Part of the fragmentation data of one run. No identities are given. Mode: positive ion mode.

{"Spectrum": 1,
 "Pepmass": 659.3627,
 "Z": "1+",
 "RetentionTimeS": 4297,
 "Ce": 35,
 "MZ": [241.2290,243.1694,261.3164,309.2483,313.3031,315.3068,317.2936,323.2366,327.2589,333.3764,335.2885,341.2645,345.2565,351.3573,369.3998,377.3727,387.3665,389.3619,401.4084,405.3697,419.4685,425.3202,431.4248,443.3764,461.3175,479.3544,497.4340,641.4664],
 "rel_int": [77,83,116,87,70,99,66,67,83,185,779,113,72,342,362,262,197,84,89,156,162,198,98,999,595,881,283,170]}

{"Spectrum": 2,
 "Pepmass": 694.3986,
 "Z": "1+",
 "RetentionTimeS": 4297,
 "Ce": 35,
 "MZ": [228.9023,245.1829,313.2318,315.2911,321.2535,339.2224,367.4348,399.0158,414.0944,430.2562,439.2625,454.4797,465.5578,467.3287,479.2745,494.4436,496.3858,523.1708,567.6556,597.7317,603.1852,607.2971,615.6768,634.4447,639.2259,651.4349,659.3881,677.2850],
 "rel_int": [103,58,71,67,56,55,169,119,130,131,200,87,65,455,160,71,213,258,78,122,86,193,444,330,99,61,253,999]}

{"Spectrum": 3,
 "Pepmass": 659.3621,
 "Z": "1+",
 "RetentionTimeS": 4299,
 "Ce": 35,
 "MZ": [211.2296,243.2443,259.2296,261.2098,303.2883,309.3701,313.2935,315.3867,323.3098,327.3286,333.3550,335.3328,345.3336,351.3755,363.3906,365.3761,369.2951,377.3810,387.3271,405.3108,419.3357,425.3340,431.3864,443.3466,461.3387,479.3318,497.4643,641.3688],
 "rel_int": [76,72,75,187,110,77,63,106,93,138,142,764,72,307,89,68,456,319,250,128,223,150,63,999,666,935,332,151]}

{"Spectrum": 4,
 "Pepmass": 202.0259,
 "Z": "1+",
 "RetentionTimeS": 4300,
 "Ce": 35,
 "MZ": [146.0491,174.0033],
 "rel_int": [30,999]}

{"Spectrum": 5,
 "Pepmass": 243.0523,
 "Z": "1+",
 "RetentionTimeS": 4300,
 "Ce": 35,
 "MZ": [104.9078,119.0979,121.0799,131.0833,133.0722,134.9655,145.0667,147.1653,149.1459,151.1470,159.1437,161.1816,173.1671,175.1254,187.2011,188.0992,197.2532,201.1226,215.0305,216.1325,222.7407,224.2532,225.1828,228.1867,229.2081,231.2049,235.9501,236.7478],
 "rel_int": [133,103,234,280,283,323,360,534,230,99,500,788,999,104,826,142,159,445,659,318,515,194,563,206,150,196,194,101]}

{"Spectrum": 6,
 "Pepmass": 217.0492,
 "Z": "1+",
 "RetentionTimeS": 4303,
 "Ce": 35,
 "MZ": [173.0106,174.0827,190.1124,201.9880,202.9942],
 "rel_int": [103,125,30,792,999]}

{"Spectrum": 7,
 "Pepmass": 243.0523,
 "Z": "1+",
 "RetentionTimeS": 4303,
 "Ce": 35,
 "MZ": [95.0013,107.0306,109.1205,119.1151,121.0590,131.1446,133.1093,135.1390,145.0661,147.0505,149.1370,159.1199,161.1066,169.0379,173.0688,185.1718,187.1621,188.1676,197.0954,200.9309,202.0195,215.0833,216.0467,223.0439,225.2318,227.8597,231.2204,236.0264],
 "rel_int": [103,82,113,144,234,213,263,294,412,489,216,443,445,100,999,114,704,86,123,323,173,648,149,101,403,158,132,284]}

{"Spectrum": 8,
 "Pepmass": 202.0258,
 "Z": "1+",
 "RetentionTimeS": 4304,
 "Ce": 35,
 "MZ": [146.0328,173.9730],
 "rel_int": [31,999]}

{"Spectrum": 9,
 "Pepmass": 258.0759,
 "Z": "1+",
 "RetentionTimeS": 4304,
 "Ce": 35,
 "MZ": [216.8715,229.1320,230.2198,234.9360,237.0377,238.0457,240.2754],
 "rel_int": [95,39,42,20,50,39,999]}

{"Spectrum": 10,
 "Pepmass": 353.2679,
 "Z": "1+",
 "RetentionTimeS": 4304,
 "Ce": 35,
 "MZ": [137.0539,147.0784,148.9928,159.1778,161.0906,163.1915,173.1636,177.1843,187.1158,243.1982,253.2711,261.2719,263.2738,279.2328,317.2669,335.2767],
 "rel_int": [26,22,32,22,30,50,50,35,25,361,40,999,40,95,58,508]}

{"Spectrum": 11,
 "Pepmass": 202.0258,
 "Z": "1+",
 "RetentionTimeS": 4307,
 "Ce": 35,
 "MZ": [145.9989,173.9919],
 "rel_int": [48,999]}

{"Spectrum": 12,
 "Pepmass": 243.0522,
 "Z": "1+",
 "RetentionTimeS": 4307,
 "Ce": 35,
 "MZ": [93.0172,108.9921,119.0058,121.0239,123.1064,131.0295,133.0670,135.0922,145.1165,147.0182,149.1416,159.1310,161.1494,169.0210,173.0218,175.1234,183.0475,185.0995,187.1015,197.0200,201.1109,202.0360,215.0836,216.1029,225.1192,226.1166,227.9859,236.0681],
 "rel_int": [86,91,133,178,60,86,183,269,324,321,97,303,310,131,602,106,114,108,613,101,241,80,720,150,999,81,280,243]}

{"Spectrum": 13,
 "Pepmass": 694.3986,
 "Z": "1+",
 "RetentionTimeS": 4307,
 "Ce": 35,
 "MZ": [247.1811,323.2728,335.0400,367.3069,407.7132,443.1772,457.2167,461.0963,467.5435,476.3981,485.1599,500.4601,519.7231,533.6757,546.4460,558.4182,559.4849,577.8103,590.2953,595.4763,609.1274,625.2346,650.9062,662.1791,664.5068,668.6182,676.9159,677.7236],
 "rel_int": [184,178,209,255,170,186,167,194,226,179,166,209,148,169,210,166,165,168,215,228,164,156,153,228,224,158,999,487]}

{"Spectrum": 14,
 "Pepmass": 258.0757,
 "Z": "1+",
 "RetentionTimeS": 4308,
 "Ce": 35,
 "MZ": [76.9309,85.0630,157.0094,159.1442,171.0425,174.0454,210.9772,216.9202,229.1102,229.9438,236.9850,238.0746,239.1514,240.2557,243.8292,246.7281],
 "rel_int": [22,22,21,33,34,20,25,99,73,46,39,30,227,999,26,44]}

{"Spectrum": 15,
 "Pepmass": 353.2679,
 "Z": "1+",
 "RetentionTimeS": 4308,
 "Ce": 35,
 "MZ": [123.0591,134.9783,147.0982,149.1470,159.0750,161.1633,163.1552,173.1234,177.0634,187.1801,233.2867,243.2077,245.1957,261.1964,263.2060,279.2916,317.2421,335.2504],
 "rel_int": [20,29,23,39,29,20,51,53,38,31,20,353,25,999,41,92,51,572]}

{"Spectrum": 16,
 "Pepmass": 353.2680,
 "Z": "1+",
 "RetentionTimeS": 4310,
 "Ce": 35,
 "MZ": [121.0679,123.1232,135.0626,137.0728,145.1360,147.0513,149.0583,159.1553,161.1647,163.1255,165.0834,173.1550,177.1622,179.1305,187.2135,233.2746,243.1934,244.2765,245.2660,253.2384,261.2160,263.2629,279.2246,317.2760,335.2386],
 "rel_int": [23,25,23,23,21,27,38,29,28,67,22,71,34,23,28,24,360,33,28,26,999,41,93,59,550]}

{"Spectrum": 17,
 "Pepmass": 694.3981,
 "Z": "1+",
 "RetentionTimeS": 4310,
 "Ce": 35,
 "MZ": [338.2354,341.0817,375.0887,385.4157,444.3770,467.4426,469.4290,479.3609,512.3013,519.6744,523.3301,524.7599,532.8051,558.2849,581.1538,586.9812,597.3166,613.9672,615.1295,618.0819,636.3776,637.2287,647.5151,649.2883,659.1697,676.4725,677.4147,678.0147],
 "rel_int": [237,198,437,407,245,369,329,279,240,195,283,519,184,222,200,205,374,293,530,423,231,194,173,294,300,795,999,221]}

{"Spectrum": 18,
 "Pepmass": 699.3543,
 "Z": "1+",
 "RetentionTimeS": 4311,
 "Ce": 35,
 "MZ": [347.1614,365.1748,421.2601,537.3682,538.3773],
 "rel_int": [42,64,32,999,98]}

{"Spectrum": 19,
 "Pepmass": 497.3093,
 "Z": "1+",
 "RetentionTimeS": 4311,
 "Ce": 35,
 "MZ": [170.9347,173.0902,183.1231,185.1010,187.1436,201.1962,243.1866,259.2940,261.2338,273.2648,303.3401,315.1873,323.2267,327.3400,333.2538,335.2870,345.1555,351.3002,363.3280,369.3897,387.2982,389.3884,405.4758,419.3665,425.2070,443.3156,461.3706,479.3834],
 "rel_int": [57,75,70,81,64,56,164,69,228,59,117,101,68,88,112,999,57,212,74,173,139,107,93,52,56,348,253,429]}

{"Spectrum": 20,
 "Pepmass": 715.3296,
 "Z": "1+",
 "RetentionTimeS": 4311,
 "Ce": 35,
 "MZ": [275.2035,292.9901,315.1421,321.1396,329.0531,349.1863,411.3507,414.3533,427.3911,455.2577,523.4968,527.4584,553.5996,560.7294,579.2700,623.8908,640.4659,643.2824,653.3849,669.9695,676.5530,680.2294,682.2016,695.4962,696.7333,697.6261,698.5270,705.5280],
 "rel_int": [246,624,191,804,162,174,258,215,174,999,195,169,685,163,188,456,149,389,226,201,175,172,234,287,649,678,362,171]}

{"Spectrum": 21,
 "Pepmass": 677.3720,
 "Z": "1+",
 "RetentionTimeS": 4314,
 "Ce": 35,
 "MZ": [301.1041,303.1234,310.2640,333.2578,405.2141,448.4777,497.4982,515.4271,534.4343,535.5367,568.9576,579.7490,586.9624,595.8785,601.4487,619.7083,627.7766,630.7704,633.4648,638.3931,641.3655,643.6686,645.1221,649.3310,658.4778,659.2084,659.9517,668.5219],
 "rel_int": [84,134,90,85,104,119,90,136,128,107,174,93,90,289,132,219,107,280,110,87,149,92,103,135,296,999,114,620]}

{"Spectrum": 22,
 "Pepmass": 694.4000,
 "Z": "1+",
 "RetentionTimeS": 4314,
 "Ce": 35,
 "MZ": [303.0124,353.2178,384.1639,385.1920,413.2269,453.2393,461.6504,480.9326,482.1328,514.4432,560.3054,562.4059,565.4121,576.4470,612.8987,638.1888,650.4637,652.0684,655.7300,658.4133,659.2819,663.4524,670.4861,672.7734,675.2869,676.5098,677.5143,678.4785],
 "rel_int": [85,127,86,188,140,252,96,98,86,133,96,86,132,133,85,164,88,120,164,336,91,93,186,169,105,999,97,125]}

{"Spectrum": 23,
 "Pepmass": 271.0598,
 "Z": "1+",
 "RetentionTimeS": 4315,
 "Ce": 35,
 "MZ": [110.9665,121.0906,137.1221,143.1144,144.9827,147.1131,151.1630,153.0043,153.9513,156.9036,170.8801,176.9893,187.1456,193.2273,203.0012,204.1049,211.1324,214.9484,225.2233,227.2539,229.0888,230.0675,243.1806,250.0503,252.1212,253.2633,257.1876,262.3221],
 "rel_int": [37,44,43,45,196,54,42,999,45,56,106,35,153,44,51,40,46,43,226,47,388,133,172,139,35,838,52,36]}

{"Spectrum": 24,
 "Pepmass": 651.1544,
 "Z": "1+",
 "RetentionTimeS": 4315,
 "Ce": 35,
 "MZ": [271.1653,403.1927,433.1671,519.2599,565.1740,633.3519],
 "rel_int": [999,21,43,573,50,29]}

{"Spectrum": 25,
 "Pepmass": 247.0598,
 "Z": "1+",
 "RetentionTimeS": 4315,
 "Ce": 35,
 "MZ": [216.9549,229.1415,232.0092],
 "rel_int": [30,30,999]}

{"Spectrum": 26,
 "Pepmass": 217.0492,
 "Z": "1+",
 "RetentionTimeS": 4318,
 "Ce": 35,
 "MZ": [173.0073,189.0955,201.9812],
 "rel_int": [144,34,999]}

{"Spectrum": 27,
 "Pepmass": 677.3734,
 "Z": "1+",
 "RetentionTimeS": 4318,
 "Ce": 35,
 "MZ": [242.8659,335.2840,453.3731,459.1928,482.3792,484.2319,515.3896,547.4186,556.6462,563.5010,565.5160,582.4302,586.2461,589.4700,597.8703,604.6404,609.6430,613.2875,615.7879,630.9146,633.4816,645.3604,646.3229,649.0804,652.4736,657.6436,658.7169,659.5013],
 "rel_int": [147,113,134,143,150,131,406,245,116,116,140,362,151,113,212,217,418,184,123,139,186,205,147,153,241,158,514,999]}

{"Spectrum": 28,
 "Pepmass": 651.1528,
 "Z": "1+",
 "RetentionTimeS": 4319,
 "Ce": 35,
 "MZ": [271.1005,313.1337,403.2164,433.2425,475.1852,519.1634,565.0920,632.6168,633.4217],
 "rel_int": [999,21,36,70,37,611,42,27,23]}

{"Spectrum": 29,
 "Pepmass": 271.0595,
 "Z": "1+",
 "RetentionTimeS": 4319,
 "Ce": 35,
 "MZ": [119.0527,121.1017,123.0809,143.0862,144.9022,146.9737,152.9580,153.9263,157.0146,169.0208,173.0498,179.2168,185.0650,187.1045,193.1573,197.0315,201.1798,203.1093,203.9472,211.0372,215.2267,225.2499,229.1006,229.9821,235.1202,243.0403,250.1932,253.0452],
 "rel_int": [151,63,41,38,180,35,868,126,75,54,61,40,34,39,52,72,49,203,37,162,102,363,249,97,130,359,67,999]}

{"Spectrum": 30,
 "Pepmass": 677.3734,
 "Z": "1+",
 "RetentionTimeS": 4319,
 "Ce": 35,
 "MZ": [272.2928,385.3434,400.2388,403.1254,438.5337,462.4682,512.7153,513.4761,515.8940,523.2488,528.2677,533.3546,539.2396,549.2342,573.1323,576.0474,592.4224,600.4385,602.7249,604.2337,616.4892,617.8532,619.2944,632.1022,642.3536,659.3755,660.1627,661.6119],
 "rel_int": [91,185,174,206,115,91,97,358,127,126,146,112,404,163,115,232,329,223,135,103,156,125,99,102,101,128,999,165]}

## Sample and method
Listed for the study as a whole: Petroselinum crispum, blank sample
Acquired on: LTQ-FT (Thermo Fisher Scientific)
This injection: cultivar: Paramount; tissue: shoot; organism: Petroselinum crispum; treatment: cultivation shelf grown, 34S labeled
Title: LC-MS analysis of parsley
